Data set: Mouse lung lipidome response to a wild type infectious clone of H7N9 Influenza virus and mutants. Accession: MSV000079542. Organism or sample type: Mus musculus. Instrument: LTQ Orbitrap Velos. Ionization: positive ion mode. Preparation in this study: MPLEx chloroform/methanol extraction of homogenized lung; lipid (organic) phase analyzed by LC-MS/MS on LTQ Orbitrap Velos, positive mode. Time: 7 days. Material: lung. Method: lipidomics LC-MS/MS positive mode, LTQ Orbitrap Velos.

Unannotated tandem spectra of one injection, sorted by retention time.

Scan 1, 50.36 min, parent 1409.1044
strong (>30%): 703.5886 706.5441 889.6035
medium (5-30%): 720.6057

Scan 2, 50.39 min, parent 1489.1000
strong (>30%): 706.5723 707.5756 782.6244 783.6036
medium (5-30%): 720.5575 721.6036 796.6392 797.6183 965.6669 1430.1764
weak (<5%): 890.6403 966.7684

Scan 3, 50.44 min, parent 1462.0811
strong (>30%): 706.5471 756.5592
medium (5-30%): 720.6085 770.5721 1403.1510
weak (<5%): 939.6506

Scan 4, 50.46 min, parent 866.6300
strong (>30%): 184.0953 681.7344 803.2639 808.6282 848.5859
medium (5-30%): 541.8698 542.8356 582.2186 608.3846 655.3479 680.7308 683.5580 768.7993 804.3060 806.6495 807.6464 812.5370 820.4683 822.4543 828.7572 831.7375 849.6118

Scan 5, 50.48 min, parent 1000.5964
strong (>30%): 523.6173 940.7013 981.9768 982.8096
medium (5-30%): 485.4772 510.5013 524.6406 538.4194 550.5060 608.7152 648.4391 690.5062 719.3514 744.5752 756.7548 794.0812 806.7109 834.6926 876.9167 914.7773 941.5881 957.9480

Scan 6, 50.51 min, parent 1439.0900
strong (>30%): 706.6027 707.5858 732.6045 733.5781
medium (5-30%): 720.6299 721.6964 746.6327 747.5984 890.6526 916.6790 1380.0975
weak (<5%): 889.6616 915.6803

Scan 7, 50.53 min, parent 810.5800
strong (>30%): 184.0734 185.0771 186.0778
medium (5-30%): 125.0000 187.0813

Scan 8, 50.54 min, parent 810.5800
strong (>30%): 184.0414 185.0267
medium (5-30%): 186.0508 187.0163

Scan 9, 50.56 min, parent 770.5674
strong (>30%): 183.9746 646.5217
medium (5-30%): 645.5526 711.4386

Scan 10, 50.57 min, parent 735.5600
strong (>30%): 184.0735
medium (5-30%): 185.0772 186.0779

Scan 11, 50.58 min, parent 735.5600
strong (>30%): 183.9686 184.9638
medium (5-30%): 186.0063 676.5061

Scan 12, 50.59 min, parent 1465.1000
strong (>30%): 732.6567 733.6012
medium (5-30%): 746.6522 747.6066 915.6765 916.6963
weak (<5%): 734.3187 1406.1864
